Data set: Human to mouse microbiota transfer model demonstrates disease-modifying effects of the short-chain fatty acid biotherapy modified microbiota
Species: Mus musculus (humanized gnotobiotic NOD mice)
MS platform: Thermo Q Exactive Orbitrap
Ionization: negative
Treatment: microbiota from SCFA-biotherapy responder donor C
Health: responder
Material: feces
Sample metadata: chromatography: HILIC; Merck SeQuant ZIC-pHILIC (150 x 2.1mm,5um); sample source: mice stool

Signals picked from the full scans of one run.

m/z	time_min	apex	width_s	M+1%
300.0839	15.48	2.5e6	21	10
249.0218	15.48	1.5e6	15	-
182.0457	15.48	9.1e5	19	-
126.0110	15.48	6.1e5	17	-
285.1203	15.48	5.3e5	16	-
293.0993	15.48	4.3e5	18	-
413.1304	15.48	4.1e5	20	-
486.0902	15.48	4.0e5	21	-
197.9755	15.48	3.9e5	17	-
122.0247	15.48	3.3e5	17	-
331.1625	15.48	2.5e5	14	-
258.0383	15.49	1.3e6	15	-
223.9635	15.49	7.9e5	18	-
252.0543	15.49	6.0e5	31	-
125.0063	15.49	5.8e5	13	-
286.9778	15.49	5.4e5	14	-
207.9897	15.49	5.1e5	18	-
124.0196	15.49	4.9e5	11	-
356.0989	15.49	3.9e5	18	-
434.2139	15.49	3.0e5	19	-
344.9977	15.49	2.5e5	32	-
125.0105	15.51	1.8e6	18	-
466.1228	15.51	1.5e6	18	20
123.9979	15.51	5.5e5	19	-
149.9865	15.51	3.3e5	16	-
236.0306	15.51	2.9e5	11	-
802.5089	15.51	2.9e5	21	47
239.1035	15.51	2.5e5	9	-
206.9967	15.52	6.6e5	19	-
179.9737	15.52	4.5e5	17	-
317.1101	15.52	4.4e5	21	-
337.0941	15.54	5.0e5	25	-
159.0537	15.54	4.4e5	12	-
208.0284	15.54	2.8e5	19	-
419.1302	15.56	2.0e6	20	20
576.3427	15.56	8.3e5	17	30
117.0025	15.56	4.8e5	6	-
272.0771	15.56	3.9e5	26	-
343.9945	15.57	1.6e6	47	-
270.1206	15.57	9.6e5	18	-
117.0098	15.57	7.8e5	14	-
125.0064	15.57	3.9e5	5	-
559.1856	15.57	3.9e5	16	-
171.0409	15.57	3.3e5	17	-
103.0399	15.57	2.5e5	43	-
449.1200	15.57	2.5e5	19	-
336.0933	15.59	1.2e6	29	-
281.1255	15.59	7.9e5	13	13
117.0305	15.59	5.2e5	6	-
123.9936	15.59	3.5e5	10	-
334.1257	15.60	3.8e5	15	-
366.0496	15.62	2.6e5	27	-
557.1884	15.63	2.4e6	16	27
182.0128	15.63	1.9e6	14	-
117.0346	15.63	1.0e6	5	-
117.0059	15.63	9.1e5	9	-
343.1622	15.63	2.9e5	14	-
364.0918	15.63	2.6e5	24	-
90.9712	15.65	1.4e6	19	-
117.0279	15.65	1.3e6	12	-
257.1254	15.65	1.1e6	16	15
329.1466	15.65	4.1e5	16	-
264.0511	15.65	3.6e5	17	-
117.0265	15.66	1.0e6	19	14
273.1453	15.66	8.3e5	16	-
139.0012	15.66	6.6e5	17	-
229.0830	15.66	3.5e5	14	-
447.1283	15.66	3.2e5	14	-
317.1466	15.68	1.2e6	15	17
154.9751	15.68	1.0e6	16	-
167.0348	15.68	9.9e5	16	-
295.0669	15.68	2.7e5	16	-
99.0086	15.69	1.4e6	17	-
301.1516	15.69	1.2e6	31	13
148.0614	15.69	7.6e5	16	-
207.0157	15.69	6.5e5	16	-
239.0772	15.69	2.7e5	19	-
129.0192	15.71	1.4e6	18	-
495.1696	15.71	1.1e6	23	-
251.0557	15.71	5.2e5	17	-
389.1240	15.71	3.9e5	23	-
471.0848	15.71	2.7e5	16	-
260.1250	15.72	1.4e6	14	12
346.0554	15.72	5.6e5	14	-
343.0897	15.72	4.0e5	17	-
90.9712	15.74	1.5e6	6	-
233.0775	15.74	6.1e5	31	-
223.0457	15.74	4.8e5	25	-
275.0669	15.74	4.4e5	17	-
294.0830	15.75	2.8e6	18	14
468.1505	15.75	2.7e6	22	21
162.0771	15.75	1.8e6	16	8
210.0518	15.75	3.9e5	13	-
374.1315	15.75	2.5e5	34	-
132.0665	15.77	2.8e6	14	6
271.0458	15.77	2.6e6	17	14
358.1616	15.77	1.2e6	17	18
443.1779	15.77	9.5e5	24	-
322.1142	15.77	8.1e5	17	-
330.0946	15.77	5.4e5	25	-
